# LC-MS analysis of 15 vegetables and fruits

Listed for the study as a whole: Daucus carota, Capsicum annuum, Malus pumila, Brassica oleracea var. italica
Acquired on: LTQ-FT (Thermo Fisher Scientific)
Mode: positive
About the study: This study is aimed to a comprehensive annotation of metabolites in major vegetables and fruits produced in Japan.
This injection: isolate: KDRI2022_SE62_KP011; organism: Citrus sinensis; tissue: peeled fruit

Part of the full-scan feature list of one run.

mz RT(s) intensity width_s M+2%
673.221 5867 5.6e4 220 -
610.568 5867 2.5e4 242 -
751.767 5867 2.0e4 53 -
839.166 5867 1.5e4 34 -
450.268 5867 1.1e4 22 -
494.294 5867 9.1e3 25 -
732.549 5871 2.1e4 21 -
556.445 5871 1.8e4 24 -
427.305 5871 1.2e4 41 -
951.834 5874 2.2e4 11 -
645.600 5874 1.8e4 36 -
269.258 5874 1.3e4 24 -
1124.124 5876 1.7e4 29 -
653.501 5876 1.1e4 20 -
324.290 5878 2.0e4 24 -
468.273 5878 1.2e4 16 -
454.267 5878 1.0e4 36 -
338.341 5878 6.0e3 9 -
612.646 5883 3.6e4 100 -
573.295 5888 3.2e4 21 -
688.517 5888 3.0e4 29 -
534.288 5888 2.4e4 14 -
776.474 5888 1.7e4 15 -
520.270 5892 6.3e4 21 -
506.254 5892 6.2e4 21 -
527.184 5892 2.0e4 14 -
559.280 5892 2.0e4 19 -
542.321 5892 7.4e3 22 -
614.316 5896 3.2e4 57 -
470.260 5896 9.9e3 53 -
614.739 5899 4.6e4 330 -
750.204 5899 4.1e4 284 -
645.587 5899 1.6e4 75 -
540.302 5899 1.4e4 31 -
843.095 5902 3.4e4 34 -
951.851 5902 1.9e4 51 -
745.537 5902 1.3e4 24 -
354.318 5902 6.9e3 44 -
959.683 5904 2.1e4 71 -
271.188 5907 1.1e4 41 -
641.563 5910 2.1e4 33 -
482.324 5914 3.8e4 66 -
644.493 5914 3.1e4 30 -
427.379 5918 2.1e4 102 -
1124.128 5922 1.7e4 29 -
484.274 5929 1.5e4 29 -
558.311 5929 1.1e4 18 -
350.267 5929 7.1e3 17 -
614.489 5932 1.6e4 25 -
846.078 5932 1.5e4 21 -
613.691 5934 2.5e4 63 -
600.471 5936 3.5e4 21 -
669.610 5936 9.8e3 26 -
445.120 5939 5.4e4 25 24
967.416 5941 2.3e4 41 -
463.129 5941 1.8e4 19 -
429.090 5941 1.1e4 18 -
614.482 5944 1.8e4 48 -
657.570 5947 1.2e4 31 -
464.286 5947 1.2e4 24 -
962.239 5951 2.5e4 42 -
426.233 5951 1.1e4 33 -
310.311 5955 2.5e4 26 -
528.301 5955 1.2e4 125 -
522.294 5955 8.5e3 37 -
556.442 5958 3.1e4 23 -
839.163 5958 1.5e4 19 -
484.398 5958 1.5e4 56 -
466.263 5958 8.3e3 25 -
847.066 5961 1.7e4 68 -
271.188 5961 9.2e3 27 -
350.269 5961 8.2e3 15 -
282.279 5963 1.2e5 122 -
468.276 5963 1.5e4 57 -
642.580 5966 1.3e4 27 -
1120.605 5970 1.8e4 29 -
670.708 5973 1.5e4 70 -
524.301 5973 1.2e4 41 -
454.266 5973 1.0e4 23 -
959.681 5978 2.3e4 31 -
512.417 5978 2.3e4 20 -
337.275 5978 1.8e4 31 -
558.316 5978 1.1e4 42 -
492.281 5978 1.1e4 20 -
510.287 5981 1.0e4 27 -
355.285 5984 3.8e4 23 -
645.584 5984 2.0e4 78 -
649.559 5987 6.9e4 23 -
961.844 5987 3.4e4 20 -
937.864 5990 3.4e4 69 -
654.580 6000 4.0e4 71 -
428.337 6000 1.6e4 38 -
749.427 6000 1.5e4 38 -
468.389 6004 2.3e4 11 -
642.574 6004 1.6e4 47 -
466.269 6007 1.5e4 37 -
1251.176 6007 1.3e4 15 -
715.501 6011 2.8e4 48 -
470.261 6011 1.9e4 37 -
954.864 6011 1.8e4 25 -
669.607 6011 1.6e4 63 -
952.841 6014 4.0e4 31 -
463.285 6014 2.7e4 48 -
741.526 6014 2.2e4 101 -
677.020 6018 9.9e4 196 -
645.592 6018 3.4e4 112 -
738.505 6018 2.9e4 54 -
834.612 6018 2.8e4 23 -
745.546 6018 2.1e4 43 -
468.277 6018 2.0e4 64 -
338.342 6018 1.7e4 34 -
740.522 6023 6.0e4 175 -
671.552 6023 2.2e4 30 -
484.274 6023 2.2e4 40 -
464.287 6023 2.0e4 23 -
414.233 6023 1.9e4 40 -
494.292 6023 1.7e4 37 -
524.311 6023 1.6e4 27 -
550.328 6023 1.0e4 23 -
328.285 6027 9.5e4 62 -
345.282 6027 5.2e4 61 -
967.412 6027 4.0e4 67 -
676.379 6027 1.9e4 50 -
239.212 6031 2.3e4 121 -
488.270 6031 1.8e4 43 -
271.188 6031 1.6e4 93 -
249.206 6034 4.8e4 100 -
751.766 6034 2.3e4 54 -
614.485 6038 5.0e4 66 -
642.567 6038 3.1e4 30 -
410.239 6038 2.1e4 85 -
610.568 6041 4.3e4 171 -
846.063 6041 2.8e4 40 -
635.409 6041 1.9e4 20 -
466.262 6044 2.3e4 107 -
426.233 6044 2.0e4 53 -
570.459 6047 8.0e4 52 -
1088.855 6047 3.8e4 38 -
775.567 6051 3.5e4 86 -
937.851 6051 2.9e4 37 -
470.265 6051 1.6e4 23 -
675.750 6054 9.8e4 131 -
964.826 6054 5.9e4 143 -
776.571 6054 3.1e4 63 -
591.386 6054 2.2e4 58 -
398.237 6054 2.1e4 42 -
526.431 6057 7.9e4 60 -
547.359 6057 2.7e4 28 -
612.646 6061 5.2e4 14 -
658.517 6061 3.8e4 61 -
484.278 6061 1.9e4 30 -
482.262 6064 1.8e4 52 -
482.406 6067 7.2e4 65 -
592.546 6067 5.1e4 14 -
280.264 6067 3.8e4 17 -
528.303 6067 2.1e4 73 -
591.394 6071 1.8e4 21 -
565.371 6074 2.6e4 51 -
338.344 6074 2.3e4 25 -
510.291 6074 1.8e4 36 -
438.267 6074 1.2e4 13 -
391.284 6077 2.0e4 90 -
749.421 6077 1.9e4 77 -
470.259 6080 1.5e4 28 -
841.130 6086 2.3e4 23 -
336.326 6093 1.2e5 19 -
1120.604 6093 3.1e4 61 -
674.482 6097 4.1e4 201 -
468.285 6097 1.1e4 34 -
673.220 6101 9.1e4 97 -
614.321 6101 6.3e4 53 -
669.611 6101 3.7e4 29 -
483.408 6101 2.2e4 17 -
653.484 6104 1.0e4 18 -
198.185 6107 3.4e4 193 -
488.272 6107 1.3e4 28 -
300.290 6110 6.2e4 14 -
612.573 6112 7.9e4 24 -
750.205 6112 7.0e4 78 -
421.351 6112 2.9e4 14 -
1000.279 6112 1.5e4 14 -
1087.856 6115 6.3e4 114 -
954.859 6115 5.8e4 117 -
438.379 6115 5.2e4 28 -
657.568 6115 4.5e4 157 -
646.588 6115 2.9e4 33 -
466.268 6115 2.1e4 21 -
562.072 6118 2.7e4 191 -
1265.152 6118 2.5e4 27 -
562.952 6118 2.4e4 38 -
484.279 6118 1.8e4 50 -
642.570 6121 4.2e4 113 -
394.353 6125 2.2e4 35 -
747.512 6125 1.7e4 17 -
510.295 6125 1.6e4 30 -
751.772 6127 3.5e4 95 -
1089.859 6127 2.0e4 14 -
460.744 6130 2.3e4 29 -
953.852 6133 8.8e4 136 -
614.739 6133 8.1e4 314 -
